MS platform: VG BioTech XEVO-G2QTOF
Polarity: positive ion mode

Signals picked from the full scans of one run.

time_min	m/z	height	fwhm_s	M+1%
5.87	173.094	4.8e1	8	-
5.87	81.070	2.6e1	7	-
5.88	567.228	1.9e3	7	31
5.90	169.085	2.0e3	8	19
5.90	381.134	2.0e2	7	-
5.93	265.158	9.6e1	8	-
5.93	170.083	7.8e1	3	-
5.94	531.205	1.3e2	6	-
5.95	382.131	3.8e1	5	-
5.96	125.057	4.7e1	3	-
6.02	123.080	9.6e1	1	-
6.23	130.008	4.2e1	6	-
6.26	169.086	1.1e2	2	-
6.27	125.098	7.2e1	2	-
6.43	515.210	9.2e1	1	-
6.89	469.260	1.7e3	4	37
6.89	974.538	1.2e3	3	-
6.89	283.171	1.0e3	3	-
6.89	433.239	5.2e2	3	-
6.89	976.539	1.0e2	2	-
6.89	937.489	1.0e2	3	-
6.91	169.087	7.3e2	4	-
6.91	451.249	3.8e2	2	-
6.91	263.147	1.2e2	4	-
6.91	452.246	8.9e1	4	-
6.92	301.180	3.6e2	4	18
6.92	170.094	5.4e1	4	-
6.94	171.080	4.2e1	4	-
10.94	224.164	3.8e2	4	-
11.02	93.068	8.1e1	5	-
11.10	124.111	3.0e2	7	-
11.12	93.070	7.6e1	11	-
11.14	124.113	2.5e2	5	-
11.23	225.160	1.3e2	4	-
11.25	226.185	9.8e1	3	-
11.35	125.117	6.8e1	7	-
11.35	226.166	3.7e1	4	-
11.38	124.112	4.6e2	15	-
11.39	93.070	9.0e1	6	-
11.50	226.185	6.3e1	9	-
11.62	225.171	5.1e1	10	-
11.67	225.167	6.4e1	8	-
11.67	93.072	4.4e1	7	-
11.76	124.114	1.1e2	8	-
11.93	226.179	4.5e1	7	-
11.98	124.110	2.5e2	6	-
12.00	225.167	9.9e1	3	-
12.00	93.069	6.3e1	5	-
12.04	226.171	5.9e1	6	-
12.14	225.162	5.1e1	3	-
12.20	225.169	6.3e1	6	-
12.38	93.071	8.8e1	6	-
12.39	225.177	4.4e1	7	-
12.46	124.113	2.0e2	10	-
12.61	224.164	5.5e2	10	14
12.61	93.068	7.7e1	3	-
12.64	124.111	2.4e2	9	-
12.80	111.019	3.2e2	3	-
13.23	141.958	2.6e1	7	-
13.79	97.971	5.9e1	4	-
13.96	97.967	7.2e1	2	-
